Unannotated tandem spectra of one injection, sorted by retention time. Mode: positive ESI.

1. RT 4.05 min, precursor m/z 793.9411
[86.094,105]
[121.085,111]
[223.073,102]
[227.106,102]
[229.153,545]
[230.176,118]
[398.166,104]
[402.366,108]
[418.198,141]
[562.289,104]
[597.285,143]
[611.324,107]
[631.233,126]
[685.014,102]
[699.241,108]
[716.785,123]
[752.045,130]
[760.022,115]
[768.717,112]
[785.035,135]
[789.437,116]
[790.322,165]
[790.403,241]
[790.537,147]
[791.424,111]
[791.654,127]
[791.743,253]
[793.941,999]

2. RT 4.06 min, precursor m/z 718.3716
[159.090,95]
[189.113,105]
[197.103,98]
[261.160,145]
[263.139,999]
[264.142,125]
[283.130,107]
[285.089,99]
[356.203,106]
[427.725,96]
[441.188,96]
[444.310,90]
[471.265,120]
[494.214,100]
[579.326,124]
[585.302,226]
[586.301,146]
[635.899,92]
[652.627,117]
[678.594,91]
[697.503,92]
[700.710,111]
[706.306,90]
[706.682,95]
[711.256,94]
[711.302,91]
[711.353,91]
[715.887,108]

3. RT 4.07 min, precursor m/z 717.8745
[120.077,129]
[165.058,110]
[173.113,127]
[187.103,186]
[201.124,120]
[243.137,108]
[244.093,158]
[263.136,999]
[264.151,220]
[283.129,346]
[295.170,129]
[415.226,101]
[435.208,133]
[457.231,100]
[474.767,111]
[534.234,109]
[539.330,102]
[579.312,150]
[585.307,129]
[586.307,148]
[628.337,170]
[629.835,134]
[642.015,111]
[650.789,147]
[666.215,113]
[711.919,123]
[715.316,106]
[716.050,106]

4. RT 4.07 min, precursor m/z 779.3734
[165.100,172]
[242.147,347]
[250.118,157]
[276.134,638]
[278.141,125]
[281.148,159]
[295.168,143]
[314.177,137]
[342.203,206]
[355.230,256]
[360.189,119]
[406.159,138]
[407.222,424]
[476.258,190]
[484.277,592]
[485.274,129]
[514.818,119]
[526.789,120]
[527.726,120]
[534.249,121]
[558.290,128]
[618.730,146]
[647.339,657]
[648.332,329]
[649.302,126]
[713.317,145]
[726.764,118]
[779.372,999]

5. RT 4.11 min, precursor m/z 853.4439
[120.077,154]
[132.103,405]
[215.145,126]
[216.097,535]
[245.183,353]
[246.192,177]
[315.162,352]
[340.186,185]
[372.184,137]
[449.230,105]
[471.277,688]
[472.284,257]
[523.720,103]
[639.363,208]
[640.381,194]
[662.385,121]
[769.657,136]
[808.007,383]
[808.361,151]
[808.679,115]
[819.286,110]
[850.053,107]
[850.725,259]
[851.049,449]
[851.420,192]
[851.714,143]
[851.871,104]
[853.440,999]

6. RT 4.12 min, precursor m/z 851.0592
[132.103,185]
[216.093,248]
[245.185,599]
[340.192,189]
[395.198,220]
[471.278,999]
[472.286,253]
[556.222,168]
[626.833,145]
[639.359,156]
[708.452,144]
[709.045,144]
[726.303,157]
[735.732,142]
[761.380,186]
[781.397,150]
[781.748,150]
[807.994,706]
[833.913,144]
[845.343,144]
[847.408,141]
[847.515,242]
[848.374,192]
[848.921,221]
[849.301,220]
[849.391,208]
[849.440,165]
[851.057,815]

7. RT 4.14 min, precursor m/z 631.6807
[86.095,66]
[120.083,68]
[130.084,72]
[136.070,68]
[159.089,84]
[185.166,78]
[229.118,118]
[229.158,149]
[246.084,127]
[278.151,80]
[308.100,78]
[318.140,71]
[334.141,65]
[345.158,66]
[486.965,63]
[502.782,73]
[506.298,71]
[524.227,66]
[544.801,82]
[555.297,79]
[558.834,120]
[562.189,75]
[567.989,71]
[618.009,77]
[625.381,64]
[625.594,68]
[628.488,105]
[631.679,999]

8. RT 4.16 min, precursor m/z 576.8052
[120.080,575]
[129.099,38]
[219.149,999]
[220.150,206]
[229.154,46]
[230.077,72]
[245.130,38]
[247.143,420]
[288.200,38]
[300.171,30]
[316.227,32]
[329.142,63]
[343.163,61]
[361.186,94]
[362.206,29]
[397.199,57]
[417.241,41]
[418.247,29]
[476.217,80]
[490.228,39]
[503.773,30]
[526.278,32]
[564.312,308]
[565.315,132]
[566.313,28]
[568.299,37]
[574.806,52]
[576.808,232]

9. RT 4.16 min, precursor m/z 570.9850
[86.096,412]
[129.103,668]
[166.088,226]
[199.179,315]
[201.124,357]
[215.101,172]
[227.177,399]
[229.154,589]
[230.155,142]
[242.181,172]
[249.160,296]
[258.145,999]
[265.155,520]
[277.157,140]
[297.174,140]
[340.259,332]
[343.234,143]
[371.228,272]
[383.220,178]
[393.252,150]
[439.335,159]
[523.197,192]
[524.956,142]
[535.615,179]
[538.199,167]
[538.780,143]
[560.751,159]
[568.266,260]

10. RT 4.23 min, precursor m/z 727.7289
[120.077,86]
[187.144,999]
[188.149,138]
[201.123,108]
[215.143,366]
[217.111,83]
[229.150,95]
[262.112,89]
[312.160,118]
[323.208,83]
[330.162,235]
[368.239,120]
[467.794,86]
[490.243,111]
[570.322,88]
[597.759,87]
[599.296,111]
[608.068,83]
[644.349,106]
[657.869,92]
[685.353,84]
[693.315,86]
[694.881,94]
[697.720,93]
[697.812,83]
[701.397,86]
[726.010,83]
[727.727,396]

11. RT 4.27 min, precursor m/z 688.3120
[104.053,186]
[106.046,59]
[110.071,100]
[120.080,57]
[130.067,103]
[137.076,61]
[159.092,999]
[160.092,69]
[187.092,84]
[195.076,75]
[199.178,72]
[240.099,253]
[241.100,53]
[290.132,184]
[295.143,77]
[301.156,285]
[318.126,109]
[318.178,265]
[319.126,114]
[319.178,60]
[343.147,95]
[344.146,76]
[371.144,365]
[412.163,56]
[529.228,113]
[530.221,132]
[557.217,271]
[558.217,100]

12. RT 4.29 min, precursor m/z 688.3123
[86.099,47]
[104.053,151]
[120.079,63]
[159.091,999]
[160.094,120]
[170.056,42]
[187.086,49]
[212.099,62]
[229.155,42]
[240.100,363]
[241.109,39]
[272.177,79]
[290.135,172]
[291.136,48]
[295.139,84]
[296.146,46]
[301.152,295]
[302.162,80]
[318.128,179]
[318.182,191]
[319.130,47]
[343.139,42]
[371.138,280]
[449.221,54]
[512.205,54]
[529.223,114]
[557.214,238]
[558.215,80]

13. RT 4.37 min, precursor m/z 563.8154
[86.097,352]
[120.084,607]
[155.120,432]
[173.125,374]
[185.088,365]
[185.162,414]
[197.128,355]
[222.114,352]
[266.142,530]
[284.154,386]
[294.165,487]
[302.174,582]
[312.155,999]
[313.160,607]
[336.256,328]
[342.700,319]
[351.695,325]
[358.075,506]
[369.693,346]
[379.240,374]
[397.247,466]
[418.128,325]
[449.296,408]
[482.512,426]
[504.485,398]
[529.817,374]
[537.036,417]
[561.290,319]

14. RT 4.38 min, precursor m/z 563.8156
[86.097,975]
[110.070,442]
[185.090,345]
[187.137,321]
[197.126,618]
[201.125,784]
[225.119,311]
[229.160,294]
[254.161,485]
[258.144,442]
[280.170,485]
[284.158,307]
[294.144,434]
[302.167,755]
[312.156,999]
[331.187,294]
[341.149,374]
[351.692,538]
[352.195,389]
[372.194,314]
[374.231,316]
[379.128,326]
[379.240,418]
[397.243,415]
[401.222,326]
[407.224,618]
[527.220,311]
[556.790,355]

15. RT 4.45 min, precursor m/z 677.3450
[120.080,266]
[132.100,85]
[174.087,147]
[202.083,237]
[203.088,102]
[215.136,89]
[235.102,83]
[304.133,79]
[322.160,83]
[331.142,239]
[345.164,80]
[349.155,461]
[417.244,117]
[428.115,83]
[431.187,93]
[448.221,298]
[449.220,165]
[564.317,269]
[565.317,107]
[576.803,107]
[577.325,116]
[595.092,97]
[603.677,95]
[612.430,88]
[620.309,81]
[674.342,211]
[675.357,119]
[677.341,999]

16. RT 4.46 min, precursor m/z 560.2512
[116.061,49]
[120.086,51]
[130.064,56]
[159.092,999]
[159.126,57]
[160.094,152]
[161.090,45]
[167.082,194]
[168.082,62]
[185.167,86]
[187.091,125]
[191.119,43]
[197.125,80]
[215.126,54]
[226.133,51]
[228.143,49]
[234.023,46]
[273.164,48]
[285.163,74]
[301.153,301]
[356.042,48]
[362.892,48]
[373.187,48]
[389.971,49]
[395.173,46]
[402.171,48]
[429.162,46]
[447.865,49]

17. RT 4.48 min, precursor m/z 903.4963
[130.050,81]
[173.131,75]
[201.084,79]
[263.142,134]
[292.099,77]
[342.200,251]
[441.276,137]
[477.272,253]
[489.273,83]
[566.021,75]
[588.294,85]
[588.337,311]
[633.366,75]
[696.195,86]
[711.130,87]
[734.364,80]
[746.469,88]
[753.880,81]
[780.874,76]
[791.974,82]
[844.852,78]
[880.278,97]
[895.493,93]
[895.632,111]
[896.725,84]
[900.450,92]
[900.603,115]
[903.503,999]

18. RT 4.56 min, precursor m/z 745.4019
[218.094,99]
[246.087,73]
[247.100,101]
[333.115,95]
[410.727,71]
[417.235,81]
[435.164,115]
[448.229,87]
[462.173,117]
[476.743,76]
[564.327,135]
[573.390,83]
[579.268,72]
[665.723,71]
[708.186,76]
[716.953,76]
[722.777,75]
[725.363,89]
[734.341,177]
[742.346,143]
[742.571,252]
[742.746,227]
[742.867,668]
[742.990,88]
[743.154,161]
[743.361,999]
[743.560,108]
[743.862,290]

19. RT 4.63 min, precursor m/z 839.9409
[136.082,635]
[214.118,656]
[232.136,744]
[250.113,656]
[258.112,729]
[342.138,685]
[372.160,787]
[418.225,744]
[449.214,715]
[457.257,795]
[616.339,999]
[645.320,685]
[676.263,700]
[679.714,919]
[692.116,875]
[726.355,802]
[745.372,700]
[747.249,671]
[756.680,685]
[797.888,707]
[799.015,984]
[809.296,737]
[821.028,642]
[833.742,940]
[836.040,671]
[836.743,685]
[838.052,649]
[838.415,759]

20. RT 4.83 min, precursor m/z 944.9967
[173.127,337]
[228.134,957]
[258.160,404]
[267.100,312]
[274.091,341]
[310.175,375]
[314.104,358]
[361.248,375]
[384.128,346]
[482.166,375]
[486.880,337]
[516.266,358]
[614.702,325]
[666.215,354]
[679.404,312]
[742.841,400]
[760.920,445]
[769.932,370]
[774.137,479]
[793.662,320]
[817.388,325]
[828.735,325]
[856.773,466]
[857.313,383]
[905.586,554]
[907.118,470]
[932.417,441]
[944.999,999]

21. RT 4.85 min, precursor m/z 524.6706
[106.066,338]
[114.040,93]
[120.086,96]
[145.077,66]
[160.043,999]
[163.087,120]
[164.086,132]
[189.084,73]
[199.184,76]
[201.059,72]
[201.128,69]
[205.088,82]
[209.081,66]
[213.162,85]
[232.145,67]
[297.141,75]
[325.146,83]
[333.089,223]
[337.107,71]
[360.986,71]
[389.037,78]
[393.163,68]
[414.764,70]
[422.188,81]
[423.493,114]
[480.463,96]
[498.496,82]
[509.708,66]

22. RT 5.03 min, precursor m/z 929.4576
[243.025,75]
[267.121,76]
[373.193,74]
[565.300,68]
[613.439,67]
[655.347,70]
[685.172,80]
[709.377,67]
[728.894,88]
[775.352,78]
[779.482,96]
[787.905,122]
[800.412,68]
[804.097,71]
[822.945,103]
[828.435,94]
[836.675,80]
[868.212,111]
[879.924,92]
[900.898,77]
[912.923,68]
[913.999,76]
[920.452,85]
[920.516,86]
[925.006,120]
[925.472,71]
[926.496,96]
[929.457,999]

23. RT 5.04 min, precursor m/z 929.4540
[177.085,64]
[245.129,63]
[328.185,77]
[345.194,85]
[724.367,67]
[773.416,79]
[791.772,69]
[835.965,84]
[836.461,77]
[848.834,64]
[863.417,101]
[863.871,69]
[872.944,70]
[881.926,66]
[890.804,85]
[903.517,73]
[904.989,68]
[906.465,115]
[920.457,151]
[922.443,72]
[925.020,84]
[925.489,72]
[925.716,78]
[926.938,90]
[927.698,90]
[927.766,105]
[927.953,73]
[929.451,999]

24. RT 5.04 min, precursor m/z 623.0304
[120.080,124]
[130.097,96]
[131.051,104]
[188.104,81]
[188.150,78]
[220.122,102]
[246.081,75]
[248.919,96]
[289.947,83]
[291.937,107]
[327.141,97]
[357.238,90]
[371.972,129]
[374.196,79]
[376.125,75]
[395.878,75]
[400.178,86]
[413.980,107]
[477.981,291]
[496.818,90]
[508.511,89]
[518.883,76]
[528.151,92]
[540.010,803]
[541.018,78]
[558.013,374]
[560.012,81]
[623.029,999]

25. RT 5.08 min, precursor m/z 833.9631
[120.080,86]
[234.121,114]
[263.127,92]
[322.141,174]
[379.979,93]
[415.160,83]
[450.239,622]
[450.313,90]
[520.212,93]
[563.320,355]
[564.323,187]
[574.863,99]
[601.568,93]
[648.807,90]
[662.386,252]
[663.398,88]
[666.284,117]
[743.787,84]
[747.412,144]
[747.902,96]
[752.406,98]
[770.573,91]
[775.473,240]
[776.494,138]
[825.454,203]
[830.997,101]
[832.105,105]
[833.963,999]

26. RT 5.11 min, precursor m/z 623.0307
[84.067,98]
[84.081,103]
[129.104,150]
[189.086,90]
[197.106,89]
[202.086,101]
[203.027,100]
[218.143,108]
[228.970,93]
[230.917,133]
[274.929,126]
[285.123,84]
[393.960,93]
[413.976,98]
[415.970,279]
[435.982,87]
[455.984,91]
[456.197,84]
[457.991,185]
[459.543,98]
[475.997,149]
[477.977,151]
[502.162,88]
[526.843,92]
[540.002,999]
[541.012,298]
[558.016,480]
[623.031,819]

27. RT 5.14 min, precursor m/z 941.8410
[104.140,376]
[165.057,408]
[274.094,585]
[322.152,854]
[451.438,628]
[551.285,709]
[559.696,655]
[563.324,999]
[662.387,440]
[663.004,467]
[666.310,510]
[701.289,451]
[709.325,494]
[711.701,451]
[775.469,489]
[776.462,381]
[777.477,510]
[787.109,446]
[795.961,709]
[799.114,623]
[855.818,392]
[859.642,559]
[870.106,537]
[877.672,521]
[888.487,440]
[932.524,440]
[938.338,408]
[939.427,419]

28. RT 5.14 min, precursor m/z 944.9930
[150.053,235]
[168.058,235]
[175.101,235]
[228.130,260]
[258.150,282]
[322.133,302]
[358.140,193]
[366.131,186]
[392.214,202]
[411.244,204]
[412.255,202]
[515.761,204]
[522.779,189]
[568.555,237]
[616.296,211]
[622.284,189]
[662.390,189]
[706.406,237]
[775.482,189]
[777.944,195]
[812.335,215]
[829.378,200]
[848.275,235]
[893.583,215]
[909.805,295]
[929.613,220]
[941.488,289]
[945.001,999]

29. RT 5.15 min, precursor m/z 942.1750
[120.086,488]
[211.108,528]
[228.184,545]
[274.086,579]
[401.199,511]
[465.488,783]
[483.679,477]
[514.253,488]
[563.321,658]
[563.344,817]
[627.818,999]
[662.344,505]
[717.337,539]
[725.708,516]
[749.057,454]
[772.916,488]
[775.409,482]
[775.485,590]
[776.724,840]
[799.583,652]
[799.946,556]
[849.407,693]
[867.071,494]
[903.193,652]
[938.741,460]
[939.130,693]
[940.461,613]
[942.177,954]

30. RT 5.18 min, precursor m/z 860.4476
[166.089,219]
[216.096,651]
[267.132,481]
[329.187,135]
[363.170,177]
[381.173,932]
[442.284,147]
[476.243,124]
[494.261,488]
[495.265,212]
[604.821,188]
[605.313,144]
[613.832,304]
[614.326,290]
[670.362,558]
[670.853,439]
[671.357,127]
[708.391,247]
[727.379,138]
[777.910,612]
[778.410,337]
[778.901,167]
[779.445,118]
[851.442,401]
[851.941,999]
[852.435,543]
[852.949,254]
[857.132,120]

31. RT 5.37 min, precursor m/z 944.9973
[129.104,403]
[135.003,488]
[167.117,500]
[189.118,465]
[205.091,590]
[213.086,607]
[233.163,409]
[242.186,999]
[244.091,500]
[404.661,420]
[433.209,533]
[463.042,397]
[622.029,477]
[628.304,403]
[668.999,426]
[674.368,426]
[706.719,420]
[715.450,426]
[729.404,397]
[745.698,704]
[774.908,511]
[788.598,409]
[810.383,471]
[853.300,426]
[866.545,471]
[938.798,590]
[939.640,579]
[945.008,812]

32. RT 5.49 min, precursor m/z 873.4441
[175.092,150]
[176.090,62]
[203.084,117]
[260.105,78]
[261.111,51]
[345.193,169]
[373.189,326]
[374.190,93]
[428.238,58]
[476.244,76]
[504.228,268]
[618.268,66]
[704.372,51]
[705.312,49]
[708.927,55]
[739.923,53]
[747.370,53]
[804.781,61]
[805.085,69]
[813.048,59]
[832.455,53]
[833.095,56]
[837.677,51]
[841.820,55]
[870.493,85]
[871.133,110]
[871.428,752]
[871.763,999]

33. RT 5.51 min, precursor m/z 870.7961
[86.095,228]
[127.085,161]
[175.090,286]
[176.086,165]
[203.084,290]
[260.104,644]
[345.189,411]
[346.198,176]
[373.191,999]
[477.285,176]
[495.264,146]
[504.237,366]
[644.795,195]
[704.360,145]
[709.007,166]
[717.889,148]
[719.888,193]
[728.687,145]
[785.404,213]
[804.091,165]
[804.732,308]
[805.074,266]
[834.150,151]
[834.424,181]
[846.625,173]
[867.099,156]
[867.199,195]
[867.749,201]

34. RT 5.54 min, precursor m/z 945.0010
[157.084,595]
[172.104,408]
[228.179,373]
[315.128,368]
[355.114,364]
[386.983,368]
[414.810,395]
[429.304,484]
[434.240,337]
[559.256,328]
[587.617,368]
[590.319,440]
[590.810,431]
[615.450,368]
[623.778,364]
[660.664,449]
[732.030,551]
[748.006,404]
[750.306,351]
[762.788,368]
[767.413,395]
[774.309,502]
[780.866,413]
[826.199,382]
[883.149,520]
[895.002,360]
[932.746,759]
[944.997,999]

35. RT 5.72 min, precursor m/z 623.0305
[143.125,123]
[175.075,115]
[235.033,107]
[245.932,101]
[277.119,115]
[308.932,116]
[319.007,118]
[321.937,124]
[331.959,158]
[341.161,100]
[353.960,188]
[396.946,111]
[413.975,176]
[429.003,97]
[444.736,124]
[446.802,110]
[449.468,104]
[475.987,225]
[478.012,180]
[509.228,105]
[525.003,111]
[540.004,820]
[540.997,125]
[558.018,551]
[605.357,128]
[607.387,107]
[621.312,104]
[623.034,999]

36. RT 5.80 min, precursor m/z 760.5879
[104.104,83]
[120.076,137]
[129.103,78]
[180.977,78]
[184.073,999]
[187.149,104]
[201.133,119]
[229.111,65]
[292.173,73]
[299.170,66]
[322.130,82]
[393.311,65]
[397.234,73]
[404.184,86]
[405.178,78]
[418.259,74]
[515.194,77]
[534.790,65]
[556.294,66]
[566.328,77]
[578.835,70]
[592.896,74]
[600.751,81]
[603.852,83]
[666.991,70]
[752.897,92]
[756.618,103]
[760.586,70]

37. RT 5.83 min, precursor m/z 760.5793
[86.095,66]
[129.099,64]
[175.118,68]
[184.074,999]
[203.065,126]
[206.930,77]
[227.179,77]
[242.188,85]
[245.125,78]
[252.170,82]
[300.707,70]
[318.703,85]
[339.015,69]
[395.103,89]
[410.080,100]
[481.321,72]
[503.771,72]
[507.312,63]
[515.717,70]
[556.688,77]
[577.834,69]
[589.301,88]
[606.686,71]
[623.080,97]
[632.810,82]
[685.909,116]
[702.429,68]
[704.643,71]

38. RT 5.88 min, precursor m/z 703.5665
[86.098,101]
[120.078,101]
[125.001,65]
[129.099,95]
[130.068,71]
[184.073,999]
[223.079,64]
[227.173,74]
[233.129,66]
[237.105,89]
[241.105,76]
[258.932,69]
[275.134,67]
[293.031,61]
[316.161,93]
[358.118,70]
[364.268,62]
[403.874,83]
[448.811,65]
[494.664,89]
[506.298,67]
[536.343,66]
[551.839,93]
[558.308,107]
[601.724,65]
[683.150,64]
[683.747,87]
[700.519,71]

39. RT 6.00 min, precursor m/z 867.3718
[159.084,63]
[183.078,78]
[212.137,69]
[244.263,66]
[407.054,67]
[424.942,62]
[437.185,88]
[449.218,72]
[453.169,999]
[454.171,330]
[455.166,206]
[456.173,61]
[504.361,66]
[581.325,67]
[634.093,98]
[658.369,78]
[662.351,60]
[707.352,58]
[718.359,74]
[742.695,75]
[748.646,62]
[759.677,86]
[759.912,87]
[772.177,81]
[782.024,61]
[791.884,68]
[857.062,60]
[865.119,66]

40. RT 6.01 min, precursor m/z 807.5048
[132.079,55]
[163.098,60]
[184.075,207]
[242.157,59]
[250.861,57]
[265.109,58]
[267.107,62]
[293.203,74]
[315.145,67]
[361.190,50]
[409.928,63]
[421.209,50]
[437.192,999]
[437.266,68]
[438.198,119]
[439.194,68]
[453.164,68]
[453.227,50]
[455.130,55]
[532.183,57]
[545.168,60]
[587.280,53]
[600.839,56]
[609.993,74]
[676.111,77]
[699.740,76]
[714.321,57]
[766.437,61]

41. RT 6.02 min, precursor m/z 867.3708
[120.078,66]
[153.099,67]
[157.023,82]
[186.087,82]
[319.974,71]
[406.177,86]
[453.166,999]
[454.176,341]
[455.168,86]
[457.366,78]
[482.266,59]
[522.226,73]
[524.263,82]
[529.269,86]
[536.343,75]
[604.893,59]
[609.309,67]
[622.345,62]
[625.042,92]
[637.469,97]
[641.903,68]
[652.902,59]
[680.321,66]
[692.584,78]
[820.694,96]
[835.873,89]
[846.155,61]
[856.746,84]

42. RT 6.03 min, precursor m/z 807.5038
[120.081,47]
[131.086,83]
[140.896,53]
[184.074,196]
[203.133,60]
[241.197,57]
[267.141,53]
[274.952,50]
[316.147,50]
[342.138,56]
[403.151,51]
[431.494,61]
[437.187,999]
[438.196,190]
[439.193,52]
[459.190,51]
[473.723,50]
[474.185,55]
[518.012,53]
[568.115,65]
[568.225,54]
[628.353,63]
[632.689,55]
[654.949,46]
[660.578,54]
[692.026,50]
[698.255,57]
[744.419,66]

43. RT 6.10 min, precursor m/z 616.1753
[87.100,37]
[96.079,35]
[105.116,40]
[136.076,187]
[243.134,32]
[244.098,35]
[249.172,33]
[250.167,36]
[317.114,38]
[332.955,39]
[367.910,31]
[394.478,45]
[405.240,47]
[419.227,56]
[420.751,31]
[437.194,85]
[465.352,40]
[479.101,34]
[514.157,34]
[555.165,35]
[556.772,34]
[557.162,170]
[558.164,217]
[559.171,40]
[571.193,42]
[604.303,32]
[614.183,94]
[616.177,999]

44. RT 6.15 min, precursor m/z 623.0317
[121.062,99]
[125.993,159]
[137.057,101]
[176.121,105]
[196.169,99]
[287.948,319]
[289.143,99]
[307.190,127]
[351.969,134]
[367.066,118]
[393.966,347]
[412.004,125]
[412.308,101]
[437.190,122]
[445.250,101]
[455.982,185]
[457.981,102]
[463.279,148]
[477.988,445]
[506.040,107]
[529.240,107]
[537.295,98]
[540.020,746]
[542.011,103]
[550.228,115]
[558.013,134]
[610.811,121]
[623.032,999]

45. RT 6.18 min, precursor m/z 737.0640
[136.079,258]
[161.091,122]
[184.073,999]
[198.096,118]
[215.139,148]
[243.115,292]
[249.161,382]
[269.127,122]
[278.157,182]
[314.143,341]
[315.126,220]
[348.184,182]
[356.191,113]
[403.194,176]
[499.242,122]
[516.275,161]
[518.296,330]
[518.786,153]
[520.301,143]
[556.273,126]
[596.320,130]
[631.376,132]
[645.324,310]
[645.874,126]
[646.325,128]
[704.082,110]
[734.582,300]
[735.560,283]

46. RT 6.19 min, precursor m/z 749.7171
[136.078,528]
[143.080,89]
[184.073,460]
[185.128,91]
[228.152,88]
[249.158,999]
[250.156,105]
[277.155,695]
[278.152,254]
[348.190,214]
[354.133,85]
[355.240,89]
[385.272,131]
[419.224,171]
[425.176,100]
[437.203,84]
[532.306,92]
[576.950,98]
[587.696,92]
[605.538,99]
[606.545,95]
[631.997,102]
[745.044,106]
[745.839,113]
[746.587,160]
[747.419,109]
[747.615,96]
[749.720,150]

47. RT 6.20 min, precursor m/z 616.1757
[181.086,14]
[201.120,14]
[245.941,15]
[250.213,18]
[256.178,16]
[297.128,14]
[355.022,17]
[357.132,14]
[388.107,14]
[409.073,17]
[446.356,16]
[451.840,16]
[483.123,20]
[498.162,25]
[499.918,15]
[526.153,15]
[529.995,14]
[543.135,20]
[555.164,32]
[555.351,15]
[557.162,271]
[558.170,110]
[559.154,19]
[559.202,17]
[569.821,14]
[572.332,18]
[614.182,72]
[616.175,999]

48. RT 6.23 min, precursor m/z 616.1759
[120.079,15]
[132.079,13]
[136.070,11]
[195.111,11]
[212.069,15]
[219.132,13]
[226.938,12]
[277.043,16]
[328.171,12]
[486.139,13]
[498.140,22]
[498.298,11]
[498.344,13]
[500.920,11]
[502.754,11]
[529.965,16]
[543.148,16]
[555.166,39]
[556.179,12]
[557.083,16]
[557.161,446]
[557.248,13]
[557.369,11]
[557.865,13]
[558.170,156]
[559.167,45]
[614.185,80]
[616.174,999]

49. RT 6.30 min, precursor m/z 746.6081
[131.112,82]
[154.020,69]
[155.009,59]
[184.073,999]
[217.135,73]
[343.194,64]
[420.727,70]
[427.202,66]
[427.722,86]
[429.447,67]
[438.186,74]
[451.937,78]
[464.039,84]
[470.755,66]
[489.259,61]
[544.310,67]
[587.962,59]
[598.359,59]
[603.525,86]
[605.539,110]
[606.545,167]
[621.283,77]
[651.855,71]
[671.406,78]
[736.437,71]
[743.365,60]
[744.589,213]
[746.606,305]

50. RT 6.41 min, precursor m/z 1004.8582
[136.071,87]
[217.152,77]
[232.111,92]
[283.134,127]
[343.196,107]
[361.272,290]
[396.151,72]
[414.171,487]
[500.291,70]
[502.290,999]
[503.297,332]
[513.233,126]
[517.290,73]
[527.316,81]
[739.401,96]
[795.194,121]
[799.430,79]
[813.021,71]
[814.007,92]
[866.932,72]
[867.801,97]
[884.351,89]
[893.784,73]
[901.146,80]
[902.075,70]
[955.848,83]
[970.081,71]
[998.523,116]

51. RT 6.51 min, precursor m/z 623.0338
[170.969,165]
[173.129,123]
[208.963,148]
[243.951,124]
[251.931,122]
[268.983,117]
[287.964,140]
[304.187,136]
[351.971,145]
[363.293,131]
[374.943,120]
[393.971,154]
[407.068,157]
[413.976,249]
[415.987,126]
[445.804,168]
[455.982,167]
[456.019,171]
[475.702,124]
[475.981,157]
[477.994,188]
[494.321,122]
[506.992,151]
[540.004,821]
[541.016,117]
[552.500,138]
[558.018,206]
[623.029,999]

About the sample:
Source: Homo sapiens
Mass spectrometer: maXis
Clinical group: cystic fibrosis
Extract: ethyl acetate and methanol
Method: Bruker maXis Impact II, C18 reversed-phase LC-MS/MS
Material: sputum
Dataset: Longitudinal CF Sputum Samples
Tags: Cystic Fibrosis
Repository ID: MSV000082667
